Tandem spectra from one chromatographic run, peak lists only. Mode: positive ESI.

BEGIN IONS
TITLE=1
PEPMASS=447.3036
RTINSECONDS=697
107.9710 47
114.0857 38
121.0604 37
153.0548 47
203.0215 39
223.0872 39
233.1082 38
235.1395 42
257.0713 37
261.1174 40
281.1109 39
303.1607 36
309.1329 37
315.0822 39
345.1980 39
358.2090 40
385.3046 35
388.1814 39
427.2198 36
445.2838 55
445.3227 100
445.3644 75
END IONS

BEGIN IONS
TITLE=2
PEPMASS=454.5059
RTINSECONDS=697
137.0955 26
172.1314 26
198.2181 45
201.8721 26
205.1201 30
210.0897 31
226.2536 100
230.2517 39
239.0995 31
254.2855 99
258.2803 61
310.8855 30
335.1772 30
352.1070 29
390.2394 26
413.2509 26
413.2792 29
436.4882 89
437.4908 55
451.2565 65
452.2555 99
452.8311 29
END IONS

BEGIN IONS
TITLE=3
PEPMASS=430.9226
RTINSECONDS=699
158.9648 100
226.9529 22
227.0161 12
239.1111 12
275.1657 14
306.2174 12
311.2905 15
317.2156 13
330.2643 12
331.1728 12
332.1913 13
347.1786 13
359.2073 13
363.1372 17
369.2233 14
371.2892 13
373.1998 27
411.2453 12
429.1555 13
429.2371 12
429.2698 28
429.2764 20
END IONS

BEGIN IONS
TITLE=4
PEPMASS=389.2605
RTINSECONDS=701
55.9004 46
125.0561 51
132.9903 46
175.0394 49
184.8934 64
188.9861 52
191.0630 48
209.2050 67
237.1339 79
249.1527 51
293.1778 60
296.2392 53
303.2374 74
321.1777 53
324.1487 59
332.2250 59
342.3055 56
347.2242 56
351.2150 47
366.1827 48
387.1843 48
387.2326 100
END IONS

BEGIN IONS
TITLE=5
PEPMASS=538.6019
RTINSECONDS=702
132.9900 56
135.0066 57
137.0626 52
173.9533 56
177.1520 54
195.1003 53
200.9453 49
205.1624 53
282.3156 51
284.2953 64
286.3134 71
287.3254 49
295.1571 73
303.2610 56
315.1836 53
332.2497 67
337.1821 51
437.2744 64
469.2957 53
520.5750 65
535.3177 58
536.5681 100
END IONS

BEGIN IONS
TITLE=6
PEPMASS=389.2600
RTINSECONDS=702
161.0885 30
198.1786 29
218.1238 28
237.1089 26
252.1108 38
262.1152 32
267.2734 25
271.1464 29
278.1487 27
287.1474 27
291.1293 27
329.1552 27
331.2021 26
333.1427 27
335.1838 31
337.0228 30
341.1826 34
343.1559 28
343.2343 26
349.3183 37
387.2431 100
387.2809 51
END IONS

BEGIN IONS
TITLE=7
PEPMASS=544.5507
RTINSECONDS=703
90.9802 50
122.0929 40
123.0978 39
136.0086 45
202.9898 37
223.0981 38
250.1228 40
333.1668 36
339.2026 44
343.2246 46
401.2317 38
429.1411 38
431.2423 37
433.3113 37
433.3610 50
445.2916 38
455.4113 39
499.3299 42
541.3937 37
541.4483 100
541.8235 39
542.3054 38
END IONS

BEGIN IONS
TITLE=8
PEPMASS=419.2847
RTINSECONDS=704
123.0438 38
154.0604 50
154.1073 52
163.1074 39
181.0882 66
187.1427 38
193.0505 46
203.0985 39
235.0988 47
252.7296 37
282.2353 49
291.2368 42
294.1378 48
324.1431 45
329.0636 39
329.1900 50
331.2950 38
371.2289 43
384.2058 47
417.2441 54
417.2897 100
417.4263 41
END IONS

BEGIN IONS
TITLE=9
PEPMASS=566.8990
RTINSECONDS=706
116.1507 6
123.0414 6
152.1599 6
155.0855 6
158.9647 47
189.0104 6
197.1127 6
226.9520 100
227.9609 7
228.9548 7
247.1739 6
252.0856 7
254.2866 7
297.0031 7
335.1803 7
345.2460 6
454.4980 10
456.9904 6
492.5668 7
563.3734 18
564.3875 11
564.6162 10
END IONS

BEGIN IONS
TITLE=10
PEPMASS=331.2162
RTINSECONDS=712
93.0748 50
103.0139 100
104.9949 87
111.0783 87
117.0918 70
123.0428 67
157.0992 93
165.0555 67
174.0947 78
177.1304 93
181.9090 74
228.1447 70
228.1748 61
264.1389 78
270.3140 39
271.1261 76
271.2048 46
301.2742 61
302.1800 46
313.1870 70
END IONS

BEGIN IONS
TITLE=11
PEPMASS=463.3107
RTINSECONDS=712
121.1055 52
135.0056 48
136.1156 54
174.9387 49
191.0594 52
209.1063 49
237.1115 53
242.2788 47
263.1565 55
329.2375 48
333.2510 51
335.1576 47
373.3686 49
374.3460 47
377.1933 68
379.3184 47
401.3042 52
403.2083 51
405.3172 53
461.2619 86
461.3229 79
461.3566 100
END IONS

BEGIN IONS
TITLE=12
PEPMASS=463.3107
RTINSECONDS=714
100.0836 61
123.1222 46
124.1136 46
221.2205 44
266.1318 44
277.1434 45
281.0665 38
287.1823 43
298.2141 43
307.2346 51
347.1409 46
349.2726 38
358.2605 38
365.2481 49
387.0280 39
401.3278 48
403.1880 50
406.2229 41
429.2653 40
461.2639 96
461.2812 92
461.3573 100
END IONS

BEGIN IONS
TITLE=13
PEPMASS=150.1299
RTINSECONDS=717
86.9151 45
93.0732 46
114.8673 52
117.0684 24
118.0524 37
119.0650 93
120.0874 49
121.0802 27
122.0869 43
124.9580 41
132.0847 43
133.0755 100
134.0885 70
135.1005 82
136.0974 38
146.0817 46
END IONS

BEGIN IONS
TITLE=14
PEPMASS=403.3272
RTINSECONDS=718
122.0979 77
165.0508 69
199.1073 81
207.0599 98
217.1082 100
249.1492 75
253.1423 69
255.1603 92
292.1254 79
294.1734 77
305.1393 83
309.1610 71
317.2445 81
319.1275 81
334.4120 94
345.2092 85
345.2351 71
347.2683 79
348.2667 73
359.1024 87
401.1858 81
401.2671 81
END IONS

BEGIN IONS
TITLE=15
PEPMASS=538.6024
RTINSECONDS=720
137.9633 39
226.9517 37
253.1006 36
282.2807 46
282.3169 100
283.3185 75
284.2949 59
286.3082 100
287.3174 51
291.1493 38
353.1037 38
362.9210 38
401.3126 42
438.1733 38
480.2363 39
520.5864 60
520.8872 38
521.5817 55
535.3079 48
535.4186 40
536.3149 44
536.6016 75
END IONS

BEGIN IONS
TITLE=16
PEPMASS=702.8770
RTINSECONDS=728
151.1501 9
158.9648 43
172.1103 9
226.9517 100
227.9604 18
235.1239 10
245.1100 10
294.9369 17
295.9554 10
361.2213 13
361.2819 11
362.9254 29
415.6856 11
417.2494 10
430.9138 14
451.2352 11
593.1948 11
600.8931 9
634.8777 10
657.4512 9
699.5709 14
699.6097 10
END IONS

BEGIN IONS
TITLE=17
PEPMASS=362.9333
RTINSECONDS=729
90.9770 14
98.0257 16
158.9642 100
164.9917 13
182.9952 13
191.0803 16
193.0814 14
208.1405 14
216.1322 13
225.0202 17
226.9514 44
241.1125 13
246.1888 18
275.1722 13
298.9093 13
303.1220 13
326.8442 15
345.2047 13
347.1674 14
361.1711 43
361.2274 61
361.2715 54
END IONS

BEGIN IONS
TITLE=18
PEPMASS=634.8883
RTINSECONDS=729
121.0640 7
158.9642 16
181.0860 7
210.1179 7
226.9520 100
287.1591 9
294.9402 21
322.2369 7
323.9326 7
334.2039 7
353.1897 9
361.1601 8
362.9253 30
363.9340 7
430.9158 29
431.9143 15
433.9756 8
453.2024 7
631.3609 8
631.4573 9
631.5416 12
632.5284 9
END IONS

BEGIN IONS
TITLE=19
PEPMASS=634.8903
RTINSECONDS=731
147.0062 6
158.9607 18
169.0811 6
177.1698 6
216.9224 5
226.9517 100
226.9914 6
299.0428 7
315.1727 6
318.1796 6
362.9234 11
430.9242 6
478.3135 6
529.4194 6
531.4592 6
551.3391 6
571.4984 6
609.4045 6
610.7367 8
631.4510 8
632.5016 6
633.2947 7
END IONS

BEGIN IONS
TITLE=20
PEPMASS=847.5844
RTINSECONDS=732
89.8637 45
153.0298 56
243.9390 40
285.1153 55
352.9014 43
362.9217 79
369.2878 43
392.2218 43
398.1208 50
430.9189 68
494.5603 56
508.1559 45
508.6002 48
520.2827 49
522.5982 100
523.6001 50
523.6077 67
523.6476 43
594.9587 41
649.3094 47
845.4855 56
845.6086 88
END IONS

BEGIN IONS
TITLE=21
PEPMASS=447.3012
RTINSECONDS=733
82.9677 42
106.9885 40
158.9681 100
205.1163 45
207.1308 40
235.1334 39
237.0777 39
237.1451 41
244.0571 39
273.1534 61
277.1299 43
277.1763 46
377.2212 41
380.2181 45
389.2397 52
389.3064 43
390.2770 41
445.1537 47
445.2494 63
445.2739 57
445.3212 93
445.3658 73
END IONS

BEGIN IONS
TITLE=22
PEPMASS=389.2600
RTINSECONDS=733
103.9533 61
141.0071 57
169.0580 71
178.9814 74
181.0804 61
182.9600 68
187.1075 53
201.2383 51
207.0449 85
215.1295 49
235.1205 51
239.0153 50
270.9589 53
275.1231 58
313.2433 65
319.2424 49
329.1796 65
331.1564 53
331.1974 51
333.2800 51
387.1990 65
387.2296 100
END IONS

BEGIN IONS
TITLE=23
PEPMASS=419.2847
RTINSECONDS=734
123.0437 47
135.0449 45
148.9335 50
173.0772 66
191.1006 52
217.0869 51
255.1199 53
263.1293 59
265.1490 57
295.1632 47
304.1898 52
319.7227 52
321.2262 50
332.2307 60
333.2364 48
353.2304 64
359.2474 47
361.2658 51
401.3579 59
417.2527 72
417.2866 100
417.3643 94
END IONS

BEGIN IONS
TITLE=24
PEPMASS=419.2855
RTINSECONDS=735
113.0586 52
123.0381 42
135.1117 44
207.1075 43
219.0291 47
233.1040 50
251.0900 86
260.3191 46
263.1817 44
265.0966 46
289.6932 44
315.2183 59
323.1905 53
331.2971 87
347.1662 46
353.1973 56
359.2551 46
360.2668 48
417.2341 85
417.2445 77
417.2786 56
417.3274 100
END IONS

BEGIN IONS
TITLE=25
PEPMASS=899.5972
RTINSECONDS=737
117.1066 27
158.9679 41
226.9504 100
235.1292 26
294.9385 27
325.1651 27
362.9358 39
422.8806 35
435.3145 30
447.9118 34
452.4850 26
462.2708 26
498.9069 25
507.3611 28
522.5981 34
556.2614 29
831.5767 31
832.6092 41
866.6069 31
897.6132 35
897.6995 42
897.7687 25
END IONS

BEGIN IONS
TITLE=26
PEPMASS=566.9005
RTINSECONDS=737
130.1586 4
135.0053 6
158.9618 27
159.9707 5
202.1141 5
226.9506 100
227.9617 9
235.1261 10
245.0651 5
254.2854 5
264.1383 5
286.3089 5
334.1628 5
419.2620 4
433.2200 7
563.3715 14
563.8397 5
564.3840 19
564.4293 6
565.2626 7
565.3433 11
565.3824 13
END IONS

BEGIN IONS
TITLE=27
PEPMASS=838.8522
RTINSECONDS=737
122.0951 21
226.9501 59
232.8944 22
260.1041 21
277.0995 21
294.9318 29
294.9519 22
362.9209 75
429.2357 20
430.9115 100
430.9750 20
451.2710 20
490.8785 19
494.5984 20
498.8954 22
508.9851 29
519.3287 22
522.5928 33
529.3458 26
566.8977 59
834.6096 54
835.6036 22
END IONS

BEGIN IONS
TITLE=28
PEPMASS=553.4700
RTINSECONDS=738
142.0937 22
210.9981 23
215.1262 24
254.2816 59
254.3140 24
269.2869 21
270.2806 21
270.3363 22
276.1727 21
282.3139 55
295.1182 24
296.3275 30
357.1533 22
377.2736 22
492.5431 48
493.5500 27
507.7960 24
509.3714 22
536.5686 25
550.2924 21
550.3455 22
551.3525 100
END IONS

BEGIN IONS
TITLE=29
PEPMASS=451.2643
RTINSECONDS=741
113.0631 45
151.0763 44
155.0059 46
155.0703 39
193.0851 44
193.1118 42
198.2260 39
206.0868 42
226.2593 50
229.0416 43
251.0623 41
254.2879 73
254.7719 39
265.0963 41
277.1732 40
278.1416 38
313.1414 41
341.3511 41
351.2435 39
391.3711 39
448.2374 40
449.2732 100
END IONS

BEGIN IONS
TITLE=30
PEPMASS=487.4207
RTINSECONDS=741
97.0625 62
123.0782 75
137.0577 66
189.0921 100
257.1409 61
275.1638 92
277.1348 66
277.1732 65
283.0490 59
331.2233 69
367.3362 65
385.1943 83
389.2125 76
407.0542 80
415.3438 87
428.2849 61
443.3460 72
451.2468 61
471.2933 68
485.3159 99
485.3640 87
485.3953 86
END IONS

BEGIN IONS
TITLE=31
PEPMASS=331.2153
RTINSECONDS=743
102.8928 48
123.0826 73
128.9561 77
176.1122 83
178.0827 81
186.9689 83
193.1561 81
197.1458 23
201.0550 38
214.2549 100
240.2695 79
259.7711 52
263.1246 73
264.1262 60
269.8791 67
273.1455 98
273.1684 67
313.6805 12
329.2016 67
END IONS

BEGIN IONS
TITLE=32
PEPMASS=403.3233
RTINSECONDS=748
123.1179 41
132.1007 34
136.1110 35
165.0836 39
169.0426 39
174.0422 34
217.1192 34
229.0987 39
235.1328 34
249.9156 34
275.1236 69
291.0809 39
319.2176 34
321.1871 39
331.2159 35
332.2127 35
343.1920 42
349.1613 35
385.1981 35
387.2163 35
387.2555 39
403.3243 100
END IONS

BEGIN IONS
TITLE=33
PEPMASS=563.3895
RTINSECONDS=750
90.9803 10
158.9624 36
167.1047 11
193.1946 9
207.1365 8
226.9525 100
227.9553 9
237.1083 9
280.1265 9
282.3205 13
284.2891 9
293.0640 9
347.2931 9
349.2095 12
359.2003 10
413.2612 9
419.2139 9
465.3046 9
507.3261 12
560.4329 9
561.3253 35
561.3631 24
END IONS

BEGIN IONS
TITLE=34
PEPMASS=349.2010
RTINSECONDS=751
135.1141 68
142.0867 89
145.0053 100
148.0747 84
165.0474 89
165.0909 77
197.8725 45
217.1217 64
221.1137 73
233.1071 64
235.1262 84
249.1134 80
277.1791 84
284.1577 59
289.1362 75
289.1428 86
291.1570 73
292.1851 93
293.1660 75
301.1423 64
347.2061 68
347.2579 61
END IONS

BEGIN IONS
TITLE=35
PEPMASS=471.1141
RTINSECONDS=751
116.0500 100
123.0735 22
124.0536 21
129.1479 28
133.0951 22
158.9684 26
161.0575 23
181.0854 22
202.9979 24
217.1569 32
226.9564 21
286.0281 22
318.1582 22
332.2664 27
371.2173 20
403.3013 33
407.2299 20
409.3493 25
445.2621 25
468.7980 23
469.2782 24
469.3768 48
END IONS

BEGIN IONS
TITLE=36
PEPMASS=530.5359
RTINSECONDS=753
123.0474 54
138.0919 46
158.9588 68
200.9478 66
207.1884 45
261.1652 42
263.1644 44
265.1429 47
305.1838 47
321.2409 43
325.1589 45
361.2130 43
375.2634 68
417.2811 43
461.2842 45
463.2482 44
513.3851 71
528.4007 100
528.4586 85
528.5437 44
528.8223 43
530.5292 96
END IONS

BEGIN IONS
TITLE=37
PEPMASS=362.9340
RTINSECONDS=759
71.9534 13
158.9639 100
161.1012 14
191.0352 17
194.0787 15
213.0161 18
226.9490 34
261.0274 19
276.2270 13
297.1884 16
301.1472 13
303.1588 13
305.1344 15
305.2088 13
309.0875 20
317.1293 16
348.1924 16
361.0965 14
361.1531 28
361.1931 26
361.2349 71
361.2679 84
END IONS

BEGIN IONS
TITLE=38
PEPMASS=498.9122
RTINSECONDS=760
103.1354 28
123.0542 29
137.0583 28
148.9899 23
158.9646 100
193.0788 23
226.9526 90
227.9581 37
243.2811 26
250.9304 23
271.1268 26
272.2914 23
294.9418 25
313.2125 23
354.2009 23
401.2215 24
440.2429 27
483.3475 24
495.5710 50
496.5436 58
497.2847 28
497.3472 26
END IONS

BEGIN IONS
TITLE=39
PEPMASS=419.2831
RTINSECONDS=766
127.0713 45
139.1065 46
196.9921 74
198.1251 52
203.1402 45
215.1297 76
216.9240 59
217.0490 45
217.1252 49
233.0926 51
235.1390 46
238.1455 46
275.1623 51
303.2120 45
315.2390 62
349.1969 51
349.2397 47
353.2495 47
399.1782 57
403.2365 59
417.1836 58
417.2382 100
END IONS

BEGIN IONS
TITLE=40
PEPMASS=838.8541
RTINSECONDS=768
133.0867 12
218.9216 11
226.9531 41
261.0760 18
279.0875 100
294.9382 14
297.0972 100
299.1038 15
362.9284 48
379.2114 11
409.2223 48
410.2200 16
430.9162 77
431.9225 16
447.9062 14
498.9033 20
514.2465 11
522.6085 18
538.6117 22
540.3591 11
690.0373 15
705.4371 12
END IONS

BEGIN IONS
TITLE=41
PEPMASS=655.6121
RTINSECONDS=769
90.9750 10
124.0542 14
136.1114 10
139.0693 10
158.9679 23
206.1445 10
226.9587 15
228.1335 10
307.1243 10
319.2298 10
319.3289 13
385.2580 10
386.7243 10
399.2628 13
451.2554 15
520.2391 10
585.3297 10
586.5775 14
653.4127 19
653.4911 10
653.5774 17
655.6031 100
END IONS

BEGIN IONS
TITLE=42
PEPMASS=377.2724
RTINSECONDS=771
90.9730 40
107.9399 48
121.0587 36
158.9618 43
165.0763 43
173.0200 37
179.0591 34
243.0669 47
251.0943 47
261.1430 33
289.2171 39
291.2312 33
301.1747 39
309.1713 36
311.1095 39
315.2127 63
319.1508 38
320.2611 33
331.1405 35
357.1670 34
358.1975 35
375.2439 100
END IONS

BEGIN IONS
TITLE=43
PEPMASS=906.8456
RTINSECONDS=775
157.1239 12
226.9504 36
270.9814 12
362.9279 59
363.2158 12
363.9330 12
364.9817 13
373.2294 14
430.9166 100
431.9120 14
481.1774 12
498.9004 21
522.6041 12
539.6066 18
546.3638 12
566.8845 25
567.0250 12
596.0310 14
631.2710 12
702.8824 12
880.7493 13
903.6614 15
END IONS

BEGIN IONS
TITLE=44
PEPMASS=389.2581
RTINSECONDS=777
102.0889 71
107.0793 85
111.0449 79
155.0605 73
158.0688 76
158.1013 69
169.9911 71
179.0083 95
184.1062 82
188.9816 79
216.0357 71
219.1447 89
256.0666 69
263.0825 77
268.1784 77
275.2416 77
277.1369 69
321.1606 84
386.1990 76
387.1976 100
387.2332 95
387.3302 69
END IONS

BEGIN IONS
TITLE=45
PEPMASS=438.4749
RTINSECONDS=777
109.1029 45
123.0418 100
123.0840 55
145.0129 41
158.1538 56
167.0329 57
172.1178 49
175.0389 45
186.1870 63
193.0856 40
200.2030 41
201.0748 50
205.1308 65
207.0996 45
208.8533 40
214.2146 75
233.0744 45
293.1428 43
295.0200 43
295.1294 45
305.1664 48
377.2052 43
END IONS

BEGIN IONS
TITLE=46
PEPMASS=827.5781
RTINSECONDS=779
115.0761 9
167.1434 8
207.0250 8
226.9482 12
227.9675 9
292.1586 8
297.0985 10
354.9007 10
362.9232 14
379.2487 8
420.8792 12
430.9189 15
480.3188 10
498.8858 10
586.4214 8
759.5752 100
760.5796 38
761.5967 10
762.5959 8
824.1987 9
825.5383 9
825.6744 9
END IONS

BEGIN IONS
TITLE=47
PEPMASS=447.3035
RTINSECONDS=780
106.9536 39
107.9674 30
123.0476 39
135.0034 28
149.0916 27
178.9838 29
188.9827 30
237.1085 26
237.1453 26
248.1725 26
254.2765 30
263.1199 30
267.2014 26
289.2166 27
291.1186 27
390.2993 38
399.2271 32
401.1528 26
401.3721 28
445.2726 54
445.3210 53
445.3591 100
END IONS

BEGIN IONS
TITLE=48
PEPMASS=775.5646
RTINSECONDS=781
97.0683 48
111.1181 49
129.0689 45
207.2109 46
226.9529 100
232.9039 47
264.0869 46
285.1487 42
347.1705 42
399.2730 42
424.9586 44
429.7849 44
522.5976 44
538.5811 41
591.8167 41
743.5607 43
771.6301 49
772.5823 45
773.4715 48
773.5883 65
773.6583 43
773.8701 49
END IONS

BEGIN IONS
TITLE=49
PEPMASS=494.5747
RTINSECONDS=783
123.0831 27
153.0556 28
158.9660 100
159.9163 25
163.0728 25
223.1053 26
226.9540 29
235.1259 26
254.2863 27
272.2918 24
281.1547 24
286.3175 38
291.1706 29
307.2012 28
323.8226 34
343.2229 25
379.2191 24
381.8087 24
423.2434 29
428.2164 24
492.3908 26
492.5514 27
END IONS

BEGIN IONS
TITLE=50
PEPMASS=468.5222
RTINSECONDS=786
127.0783 7
153.0917 7
172.1145 16
187.0863 8
197.1043 8
226.2495 8
226.9500 8
240.2679 17
242.2887 9
254.2849 22
255.2937 9
258.2789 8
258.3013 7
278.1820 7
351.2368 7
371.1537 8
380.4093 7
393.2286 8
405.3382 7
466.3256 7
466.5291 18
468.5162 100
END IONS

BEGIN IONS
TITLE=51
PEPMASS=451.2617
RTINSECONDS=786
134.9967 12
180.0753 12
181.0889 10
191.0297 12
254.2866 10
258.2853 10
274.9878 9
307.0264 12
313.1702 10
313.2758 14
317.1735 9
362.2887 11
363.2112 11
363.2857 10
370.8203 11
381.0967 9
384.1429 9
387.1859 9
405.2140 15
449.2079 18
449.2970 19
451.2560 100
END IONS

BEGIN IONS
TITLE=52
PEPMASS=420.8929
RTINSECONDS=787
90.9825 16
110.0698 15
149.0943 27
158.9652 23
161.0229 14
185.1205 16
193.0836 41
203.0272 14
216.9247 37
218.9167 21
226.9513 32
236.0926 14
323.0990 16
331.3047 14
347.1828 23
359.2568 14
361.2463 19
374.8631 14
401.3011 20
418.3282 15
419.2074 26
419.2783 100
END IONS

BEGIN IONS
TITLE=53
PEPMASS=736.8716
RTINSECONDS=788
132.9948 19
158.9671 37
174.9392 19
218.9184 21
226.9519 100
253.0712 47
255.0713 22
271.0790 41
304.8057 24
309.1436 21
373.1929 21
383.2075 28
401.9517 20
430.9126 49
464.9087 21
494.5657 22
522.5946 28
531.1774 21
538.6528 19
566.8931 47
702.8713 24
711.9679 23
END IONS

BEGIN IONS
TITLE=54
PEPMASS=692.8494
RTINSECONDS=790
122.0667 15
123.0450 12
158.9612 11
163.9959 11
187.1130 13
216.9208 14
226.9514 100
265.1490 11
284.9170 14
352.9100 22
359.2558 13
361.2428 12
362.9354 24
365.1953 11
409.2010 11
420.8862 22
423.2169 19
429.3149 12
430.9145 20
481.2655 11
483.2805 13
495.9148 11
END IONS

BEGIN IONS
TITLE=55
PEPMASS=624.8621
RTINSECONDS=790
123.8300 12
153.1627 10
156.1452 10
158.9660 43
216.9200 40
218.9164 13
226.9514 100
283.9771 10
286.9497 10
345.1969 9
352.8904 19
362.9346 18
376.9149 10
376.9883 11
423.2300 10
434.8822 23
450.7984 12
510.5499 10
583.8309 10
621.3284 10
621.4171 20
622.4344 19
END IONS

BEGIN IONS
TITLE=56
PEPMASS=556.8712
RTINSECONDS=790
90.9765 41
111.0762 26
158.9643 76
182.1721 27
216.9253 45
226.9517 100
256.7643 29
287.1790 28
298.9111 46
303.1147 26
353.1407 25
369.1462 26
374.2188 29
417.4513 29
425.2256 30
458.7565 27
500.2723 27
501.2789 28
520.3144 28
554.0536 26
554.3584 49
554.3824 27
END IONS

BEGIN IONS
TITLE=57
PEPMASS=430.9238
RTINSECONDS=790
88.9793 9
90.9761 6
91.9799 7
96.9235 7
120.0894 6
154.9168 8
158.9654 100
159.9662 7
206.1270 6
219.0535 6
226.9511 65
227.9536 8
256.1305 6
277.1337 8
311.2884 7
320.1291 9
321.2411 7
333.1679 8
371.2493 9
389.2365 7
391.1353 7
429.2640 7
END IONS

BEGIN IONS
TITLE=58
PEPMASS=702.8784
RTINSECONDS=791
154.8277 2
158.9646 10
226.9520 100
227.9576 6
228.9550 2
229.0026 2
294.9397 12
298.9198 2
362.9257 27
363.9333 8
369.1508 2
430.9116 21
434.8926 3
447.3408 2
498.8986 4
565.1219 2
566.8893 3
587.4540 2
589.3900 2
700.3470 3
END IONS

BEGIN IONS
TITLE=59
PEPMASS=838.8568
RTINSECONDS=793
106.9517 5
117.1028 5
158.9592 7
226.9523 50
242.9241 7
244.9291 6
269.0072 5
294.9377 12
301.1436 5
359.0757 5
362.9246 52
363.9269 5
430.9158 100
431.9120 11
432.9292 8
446.8865 6
498.9010 17
566.8857 15
634.8717 10
702.8586 7
790.8402 5
837.2175 5
END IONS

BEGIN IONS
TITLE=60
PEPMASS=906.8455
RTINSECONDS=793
158.9635 19
226.9522 74
227.9514 17
233.1172 16
294.9399 27
362.9291 92
383.1586 16
430.9170 100
431.9176 16
432.9112 17
498.9021 63
519.1495 15
566.8909 74
567.8876 15
573.8581 17
575.0793 24
634.8838 33
702.8691 24
703.8414 15
769.4991 17
902.4261 14
906.8320 21
END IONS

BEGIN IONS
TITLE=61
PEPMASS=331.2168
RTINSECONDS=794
110.1030 59
119.0836 94
132.0982 88
149.1328 100
166.8810 82
187.8870 88
202.8593 51
203.0295 74
209.1062 65
209.8696 94
221.8783 73
230.1210 63
241.2730 65
245.1809 71
268.2660 78
268.2782 74
271.8935 65
285.1388 90
314.1846 45
314.2234 61
316.2022 74
329.1797 51
END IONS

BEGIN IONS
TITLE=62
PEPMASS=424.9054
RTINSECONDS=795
55.0095 17
155.0120 23
164.0880 21
181.0903 20
182.0327 16
203.1858 17
214.9167 18
220.9337 100
264.2655 19
288.8549 18
288.9507 15
304.8983 15
307.6855 16
318.6707 14
345.8672 19
362.8871 21
370.9771 15
380.8936 17
383.1584 20
404.8371 14
423.2200 17
423.2646 29
END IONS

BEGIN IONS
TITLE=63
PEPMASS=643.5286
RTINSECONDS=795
95.0884 28
151.0912 28
220.9292 52
233.0745 29
262.2510 63
288.9259 50
289.1357 31
304.9005 33
313.1945 31
323.1810 29
335.2674 28
362.8833 78
370.2452 28
458.8383 28
500.4888 83
501.4843 74
518.4896 100
518.5752 30
519.4897 63
520.5078 60
528.2127 29
573.4144 33
END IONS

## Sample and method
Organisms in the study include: Acropora, Porites
Mass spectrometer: maXis
Sample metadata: material: coral or algae tissue disc; method: maXis qTOF positive mode; setting: Flint island; extract: 70% methanol; transect sample: A
Dataset: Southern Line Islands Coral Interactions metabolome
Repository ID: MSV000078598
